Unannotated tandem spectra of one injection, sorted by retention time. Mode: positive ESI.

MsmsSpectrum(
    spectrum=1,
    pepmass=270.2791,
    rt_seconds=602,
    mz_array=np.array([125.130, 135.117, 137.131, 139.111, 167.143, 187.172, 219.209, 225.111, 230.138, 236.221, 249.222, 270.279]),
    intensity_array=np.array([32, 34, 47, 33, 33, 32, 48, 32, 37, 31, 61, 1000])
)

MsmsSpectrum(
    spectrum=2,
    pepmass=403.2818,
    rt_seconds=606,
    mz_array=np.array([123.117, 137.058, 163.072, 178.095, 191.107, 347.292, 400.308, 401.263, 401.338, 403.282]),
    intensity_array=np.array([46, 204, 48, 86, 53, 42, 63, 121, 46, 1000])
)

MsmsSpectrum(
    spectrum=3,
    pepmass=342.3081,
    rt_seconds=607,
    mz_array=np.array([97.100, 111.116, 267.268, 285.274, 299.179, 309.277, 340.392, 342.307]),
    intensity_array=np.array([282, 443, 272, 351, 165, 216, 181, 1000])
)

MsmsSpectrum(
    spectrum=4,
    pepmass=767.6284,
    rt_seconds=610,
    mz_array=np.array([138.055, 168.066, 184.074, 186.075, 204.086, 264.265, 366.138, 393.293, 395.276, 395.311, 396.279, 396.313, 397.283, 397.313, 405.293, 406.304, 407.310, 512.196, 536.501]),
    intensity_array=np.array([58, 30, 37, 26, 67, 68, 28, 23, 1000, 773, 286, 193, 24, 27, 55, 30, 21, 24, 36])
)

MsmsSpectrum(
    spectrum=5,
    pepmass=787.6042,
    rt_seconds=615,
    mz_array=np.array([184.073, 405.299, 406.302, 407.303, 784.583, 785.588]),
    intensity_array=np.array([193, 1000, 267, 32, 44, 23])
)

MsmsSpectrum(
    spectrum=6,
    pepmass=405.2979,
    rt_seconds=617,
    mz_array=np.array([403.283, 405.297]),
    intensity_array=np.array([333, 1000])
)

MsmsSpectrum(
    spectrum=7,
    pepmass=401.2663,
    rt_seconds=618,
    mz_array=np.array([109.101, 117.053, 306.285, 323.301, 339.292, 365.341, 381.298, 382.303, 399.326, 401.267]),
    intensity_array=np.array([185, 60, 57, 49, 58, 50, 113, 86, 106, 1000])
)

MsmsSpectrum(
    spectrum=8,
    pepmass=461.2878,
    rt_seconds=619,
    mz_array=np.array([151.076, 165.093, 177.091, 381.305, 401.267, 417.384, 445.373, 459.340, 461.287]),
    intensity_array=np.array([53, 219, 73, 56, 82, 72, 53, 52, 1000])
)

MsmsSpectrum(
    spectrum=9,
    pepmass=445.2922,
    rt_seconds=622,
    mz_array=np.array([385.270, 445.293]),
    intensity_array=np.array([74, 1000])
)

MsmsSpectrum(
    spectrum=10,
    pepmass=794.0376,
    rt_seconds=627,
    mz_array=np.array([133.084, 177.112, 184.074, 403.286, 406.326, 407.314, 408.317, 409.329, 410.333, 417.294]),
    intensity_array=np.array([30, 28, 75, 21, 26, 1000, 313, 800, 222, 25])
)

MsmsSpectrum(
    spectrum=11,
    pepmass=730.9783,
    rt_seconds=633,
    mz_array=np.array([125.002, 133.087, 144.078, 166.087, 177.114, 184.073, 188.105, 199.094, 333.188, 421.252, 720.490, 728.003, 728.500, 729.005, 730.978]),
    intensity_array=np.array([31, 28, 40, 42, 33, 1000, 23, 29, 25, 21, 20, 59, 72, 58, 98])
)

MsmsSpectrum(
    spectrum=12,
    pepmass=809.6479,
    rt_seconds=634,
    mz_array=np.array([184.073, 363.285, 401.268, 402.267, 405.298, 406.301, 409.328, 421.311, 423.309, 424.312, 425.315]),
    intensity_array=np.array([150, 23, 30, 21, 25, 25, 134, 21, 1000, 277, 44])
)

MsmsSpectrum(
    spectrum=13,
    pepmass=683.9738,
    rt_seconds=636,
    mz_array=np.array([102.070, 117.091, 127.144, 133.086, 134.087, 144.077, 155.096, 166.089, 177.113, 188.104, 204.088, 232.130, 253.290, 264.268, 265.163, 287.140, 297.316, 331.178, 341.333, 525.296, 673.488, 673.983, 675.458, 675.965, 681.496, 681.633, 681.995, 683.973]),
    intensity_array=np.array([50, 54, 46, 259, 47, 150, 72, 70, 174, 81, 56, 76, 60, 108, 49, 55, 45, 45, 60, 44, 81, 60, 119, 90, 359, 56, 287, 1000])
)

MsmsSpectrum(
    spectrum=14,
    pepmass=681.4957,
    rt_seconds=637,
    mz_array=np.array([102.067, 117.091, 133.086, 144.078, 146.092, 155.101, 166.091, 175.096, 177.112, 199.123, 221.143, 265.166, 283.174, 289.161, 333.190, 341.262, 377.217, 421.236, 427.302, 611.320, 661.403, 672.975, 673.488, 675.456, 675.972, 678.418, 679.474, 681.496]),
    intensity_array=np.array([94, 98, 705, 130, 73, 112, 154, 94, 395, 70, 100, 131, 80, 91, 155, 76, 96, 75, 83, 87, 84, 70, 115, 142, 149, 70, 141, 1000])
)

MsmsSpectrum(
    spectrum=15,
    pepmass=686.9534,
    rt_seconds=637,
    mz_array=np.array([117.088, 133.086, 138.056, 144.079, 166.088, 177.113, 186.073, 188.103, 204.088, 210.117, 221.139, 264.270, 265.165, 286.311, 331.165, 333.190, 341.343, 355.266, 377.216, 380.276, 520.509, 675.457, 675.957, 683.600, 683.971, 684.475, 684.974, 686.954]),
    intensity_array=np.array([65, 158, 51, 51, 176, 74, 50, 46, 140, 57, 55, 66, 49, 51, 46, 49, 85, 56, 57, 54, 54, 64, 71, 46, 488, 632, 373, 1000])
)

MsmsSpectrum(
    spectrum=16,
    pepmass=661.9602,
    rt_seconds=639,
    mz_array=np.array([133.086, 144.079, 155.102, 166.095, 169.103, 175.098, 177.111, 188.101, 221.141, 232.127, 254.141, 276.158, 289.163, 333.190, 341.342, 377.215, 524.501, 524.821, 527.320, 651.469, 651.954, 652.971, 653.451, 653.950, 657.372, 659.482, 659.986, 661.960]),
    intensity_array=np.array([417, 197, 92, 91, 67, 96, 323, 148, 183, 73, 84, 92, 91, 80, 103, 234, 88, 88, 79, 116, 67, 115, 131, 72, 88, 299, 229, 1000])
)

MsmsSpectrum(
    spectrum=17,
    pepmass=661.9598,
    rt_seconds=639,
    mz_array=np.array([102.068, 117.091, 124.079, 133.086, 144.076, 155.099, 166.090, 168.069, 177.112, 178.115, 188.104, 204.085, 221.139, 222.145, 243.153, 333.188, 341.337, 377.216, 421.241, 524.514, 650.962, 651.469, 651.974, 653.447, 653.944, 659.480, 659.980, 661.960]),
    intensity_array=np.array([61, 71, 59, 303, 222, 76, 57, 53, 245, 77, 88, 65, 168, 53, 56, 116, 81, 105, 72, 61, 108, 146, 62, 121, 113, 244, 329, 1000])
)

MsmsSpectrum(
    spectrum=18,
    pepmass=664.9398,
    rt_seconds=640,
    mz_array=np.array([133.086, 144.075, 161.120, 166.088, 175.096, 177.111, 210.116, 221.138, 232.127, 270.273, 276.155, 333.242, 336.256, 337.266, 358.268, 375.199, 377.215, 524.503, 525.500, 653.451, 653.947, 654.450, 657.374, 658.369, 661.960, 662.464, 662.963, 664.940]),
    intensity_array=np.array([177, 82, 43, 56, 54, 119, 45, 82, 42, 45, 53, 45, 51, 45, 59, 86, 59, 43, 51, 178, 77, 85, 77, 43, 808, 471, 358, 1000])
)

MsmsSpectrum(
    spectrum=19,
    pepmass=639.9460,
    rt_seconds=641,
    mz_array=np.array([102.067, 115.080, 131.068, 133.085, 144.076, 177.111, 178.112, 199.127, 221.137, 293.254, 333.187, 341.341, 342.348, 358.282, 377.220, 422.245, 502.816, 505.290, 505.791, 597.409, 628.962, 629.456, 629.962, 631.429, 631.933, 637.471, 637.967, 639.946]),
    intensity_array=np.array([52, 55, 57, 187, 114, 242, 47, 61, 158, 47, 68, 69, 52, 47, 76, 53, 88, 55, 54, 48, 73, 151, 65, 219, 133, 332, 288, 1000])
)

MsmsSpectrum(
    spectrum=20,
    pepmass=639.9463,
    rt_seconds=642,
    mz_array=np.array([117.088, 131.069, 133.086, 144.076, 155.098, 165.088, 166.089, 177.111, 178.114, 221.135, 254.143, 333.186, 341.340, 375.196, 377.216, 402.288, 421.241, 595.337, 597.408, 628.951, 629.459, 629.957, 631.429, 631.933, 632.438, 637.466, 637.969, 639.945]),
    intensity_array=np.array([46, 36, 229, 132, 37, 41, 89, 208, 49, 62, 39, 61, 50, 41, 60, 41, 39, 38, 111, 98, 111, 62, 268, 142, 40, 240, 224, 1000])
)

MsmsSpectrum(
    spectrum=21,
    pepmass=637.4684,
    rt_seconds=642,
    mz_array=np.array([117.091, 124.081, 131.071, 133.085, 144.079, 177.114, 221.143, 289.156, 297.315, 298.313, 311.296, 333.194, 336.251, 341.346, 355.791, 358.765, 377.210, 380.284, 513.387, 559.391, 597.416, 599.406, 628.960, 629.456, 629.973, 631.431, 631.937, 637.465]),
    intensity_array=np.array([177, 191, 164, 938, 313, 565, 159, 172, 148, 146, 164, 201, 136, 233, 199, 172, 186, 299, 149, 136, 331, 193, 461, 374, 185, 438, 388, 1000])
)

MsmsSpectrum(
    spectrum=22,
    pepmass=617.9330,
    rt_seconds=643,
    mz_array=np.array([95.084, 133.086, 134.090, 144.076, 166.089, 177.111, 179.130, 188.102, 204.088, 210.112, 221.136, 287.177, 333.776, 336.220, 377.212, 380.293, 397.377, 483.284, 507.276, 606.940, 607.440, 607.945, 609.416, 609.919, 610.425, 615.456, 615.959, 617.933]),
    intensity_array=np.array([108, 385, 72, 121, 121, 235, 74, 72, 84, 71, 104, 73, 84, 65, 77, 70, 78, 67, 77, 157, 162, 85, 162, 172, 144, 367, 306, 1000])
)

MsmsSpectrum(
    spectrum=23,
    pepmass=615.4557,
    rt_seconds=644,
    mz_array=np.array([102.067, 117.093, 133.086, 144.076, 166.086, 177.113, 186.075, 188.101, 199.091, 204.083, 221.138, 254.142, 264.271, 358.270, 361.729, 377.210, 456.332, 480.801, 483.278, 507.285, 520.511, 521.513, 606.939, 607.445, 609.421, 609.918, 613.438, 615.457]),
    intensity_array=np.array([166, 118, 1000, 437, 124, 244, 202, 160, 132, 151, 225, 121, 236, 201, 148, 165, 122, 165, 119, 139, 158, 239, 377, 302, 544, 357, 172, 958])
)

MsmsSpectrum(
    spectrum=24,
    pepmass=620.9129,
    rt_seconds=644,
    mz_array=np.array([117.091, 133.086, 144.075, 166.091, 177.113, 188.103, 210.118, 221.139, 232.125, 253.285, 276.155, 292.227, 333.187, 377.216, 389.282, 397.375, 421.239, 483.274, 483.780, 609.419, 609.919, 610.424, 611.429, 617.470, 617.932, 618.433, 618.933, 620.912]),
    intensity_array=np.array([59, 154, 87, 68, 118, 59, 87, 62, 134, 52, 56, 53, 95, 58, 61, 46, 69, 93, 86, 298, 123, 134, 59, 49, 507, 576, 420, 1000])
)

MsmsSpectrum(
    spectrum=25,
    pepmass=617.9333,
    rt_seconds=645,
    mz_array=np.array([133.085, 144.078, 166.090, 177.113, 181.195, 188.098, 221.137, 264.269, 283.175, 309.186, 333.188, 341.341, 377.211, 380.291, 385.364, 481.301, 483.277, 483.784, 606.942, 607.445, 607.944, 608.433, 609.420, 609.921, 610.418, 615.457, 615.955, 617.934]),
    intensity_array=np.array([231, 57, 90, 285, 57, 69, 55, 92, 58, 59, 111, 83, 76, 72, 65, 77, 72, 65, 132, 88, 88, 59, 174, 255, 76, 473, 372, 1000])
)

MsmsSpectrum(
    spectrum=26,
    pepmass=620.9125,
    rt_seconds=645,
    mz_array=np.array([111.116, 133.087, 144.077, 166.090, 177.112, 188.106, 254.146, 333.187, 336.256, 341.340, 357.281, 377.215, 379.278, 380.285, 393.964, 421.238, 483.281, 540.009, 558.011, 602.030, 609.412, 609.927, 610.415, 617.470, 617.932, 618.432, 618.937, 620.913]),
    intensity_array=np.array([90, 241, 79, 110, 101, 101, 75, 60, 100, 64, 61, 131, 81, 64, 70, 95, 89, 59, 71, 72, 175, 151, 85, 84, 437, 578, 407, 1000])
)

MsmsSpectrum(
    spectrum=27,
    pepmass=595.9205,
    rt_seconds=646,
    mz_array=np.array([133.085, 144.076, 177.110, 221.140, 232.131, 236.235, 254.142, 276.153, 283.171, 297.277, 298.168, 333.191, 377.215, 377.807, 417.371, 461.267, 525.283, 576.564, 577.571, 584.925, 585.430, 585.929, 586.432, 587.405, 587.912, 593.447, 593.943, 595.918]),
    intensity_array=np.array([451, 123, 291, 98, 95, 149, 97, 98, 80, 159, 76, 84, 87, 90, 89, 112, 76, 81, 85, 253, 167, 135, 84, 265, 186, 203, 182, 1000])
)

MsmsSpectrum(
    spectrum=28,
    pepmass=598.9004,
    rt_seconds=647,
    mz_array=np.array([117.087, 133.085, 140.151, 144.076, 166.090, 177.111, 178.116, 210.115, 221.138, 242.285, 254.140, 333.187, 336.257, 341.341, 358.273, 364.210, 380.776, 461.265, 513.377, 569.312, 587.406, 587.910, 588.407, 595.428, 595.920, 596.422, 596.926, 598.901]),
    intensity_array=np.array([71, 138, 52, 114, 78, 113, 53, 76, 54, 146, 114, 84, 68, 81, 69, 59, 94, 76, 51, 57, 198, 194, 145, 67, 491, 465, 283, 1000])
)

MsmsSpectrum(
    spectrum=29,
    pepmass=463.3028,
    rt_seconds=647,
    mz_array=np.array([463.302]),
    intensity_array=np.array([1000])
)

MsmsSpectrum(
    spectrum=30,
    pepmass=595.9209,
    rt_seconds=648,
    mz_array=np.array([133.086, 144.078, 151.075, 166.089, 175.072, 177.111, 210.114, 217.084, 221.140, 254.141, 297.279, 298.282, 341.340, 358.266, 416.366, 417.369, 461.265, 557.387, 584.926, 585.428, 585.934, 587.406, 587.910, 588.408, 593.444, 593.592, 593.943, 595.918]),
    intensity_array=np.array([331, 138, 523, 143, 222, 328, 145, 161, 111, 146, 144, 128, 131, 121, 119, 416, 140, 229, 249, 182, 112, 272, 312, 181, 237, 112, 287, 1000])
)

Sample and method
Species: Homo sapiens
Mass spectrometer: maXis
Study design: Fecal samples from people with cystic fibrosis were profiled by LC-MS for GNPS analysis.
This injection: clinical group: cystic fibrosis; material: feces
Dataset: CF Fecal study
MassIVE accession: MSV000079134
